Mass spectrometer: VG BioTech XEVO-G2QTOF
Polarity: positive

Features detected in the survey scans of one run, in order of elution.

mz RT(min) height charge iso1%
648.187 5.63 2.0e2 - -
580.183 5.63 1.3e2 - -
602.278 5.63 1.2e2 - -
589.143 5.64 1.5e2 - -
607.158 5.65 2.8e2 - -
130.969 5.65 1.7e2 - -
128.951 5.65 1.6e2 - -
186.958 5.65 1.6e2 - -
361.093 5.65 1.5e2 - -
630.269 5.65 1.3e2 - -
646.274 5.65 3.5e2 - -
661.394 5.65 1.7e2 - -
139.986 5.65 1.3e2 - -
197.128 5.65 1.2e2 - -
609.151 5.66 2.3e2 - -
1289.839 5.66 2.3e2 3 164
481.193 5.67 2.7e2 - -
307.266 5.67 1.7e2 - -
211.170 5.67 1.3e2 - -
307.257 5.67 1.3e2 - -
182.983 5.67 1.1e2 - -
465.197 5.68 2.8e2 - -
295.600 5.68 1.9e2 - -
334.081 5.68 1.8e2 - -
224.164 5.68 1.4e2 - -
312.576 5.70 3.3e2 - -
157.120 5.70 1.9e2 - -
449.105 5.70 1.8e2 - -
110.020 5.71 2.4e2 - -
525.278 5.71 1.4e2 - -
596.189 5.71 1.4e2 - -
186.955 5.71 1.2e2 - -
611.252 5.73 1.5e2 - -
546.234 5.73 1.3e2 - -
717.299 5.76 3.6e2 - -
622.178 5.76 1.5e2 - -
523.206 5.76 1.2e2 - -
639.173 5.77 4.1e2 - -
579.194 5.77 3.3e2 - -
153.130 5.77 1.6e2 - -
639.192 5.79 3.7e2 - -
450.248 5.79 3.1e2 - -
621.182 5.79 2.5e2 - -
567.228 5.79 1.3e2 - -
481.231 5.79 1.2e2 - -
163.035 5.81 2.4e2 - -
642.254 5.81 2.1e2 - -
169.121 5.81 1.2e2 - -
747.143 5.83 3.7e2 - -
591.152 5.83 3.0e2 - -
614.281 5.83 2.5e2 - -
652.199 5.83 1.8e2 - -
1220.344 5.83 1.3e2 - -
552.222 5.86 2.6e2 - -
1218.292 5.86 2.5e2 - -
748.132 5.86 2.3e2 - -
494.195 5.86 2.0e2 - -
704.107 5.86 1.5e2 - -
553.242 5.86 1.4e2 - -
721.122 5.86 1.1e2 - -
749.137 5.90 2.0e2 - -
745.129 5.90 1.9e2 - -
539.217 5.90 1.2e2 - -
465.188 5.90 1.1e2 - -
632.283 5.92 2.6e2 - -
749.129 5.92 2.5e2 - -
555.256 5.92 1.3e2 - -
749.102 5.92 1.2e2 - -
169.086 5.92 1.1e2 - -
221.156 5.92 1.1e2 - -
927.453 5.93 2.7e2 - -
625.370 5.94 3.2e2 1 54
793.106 5.94 1.7e2 - -
102.034 5.94 1.3e2 - -
163.038 5.95 3.2e2 - -
153.126 5.95 2.0e2 - -
910.465 5.96 2.7e2 - -
225.146 5.96 1.3e2 - -
644.389 5.97 2.7e2 - -
910.432 5.97 2.3e2 - -
135.115 5.97 1.2e2 - -
537.219 5.98 2.2e2 - -
663.256 5.98 1.2e2 - -
184.985 5.98 1.2e2 - -
662.275 5.98 3.5e2 1 55
529.189 5.98 2.3e2 - -
589.210 5.98 1.8e2 - -
188.961 5.98 1.2e2 - -
535.196 5.98 1.1e2 - -
302.570 6.02 2.3e2 - -
545.198 6.02 2.0e2 - -
546.229 6.02 1.8e2 - -
128.949 6.02 1.3e2 - -
550.211 6.03 4.1e2 - -
303.566 6.03 3.0e2 - -
566.169 6.03 2.2e2 - -
324.108 6.03 2.2e2 - -
570.244 6.03 1.8e2 - -
1019.372 6.03 1.8e2 - -
573.258 6.04 3.3e2 - -
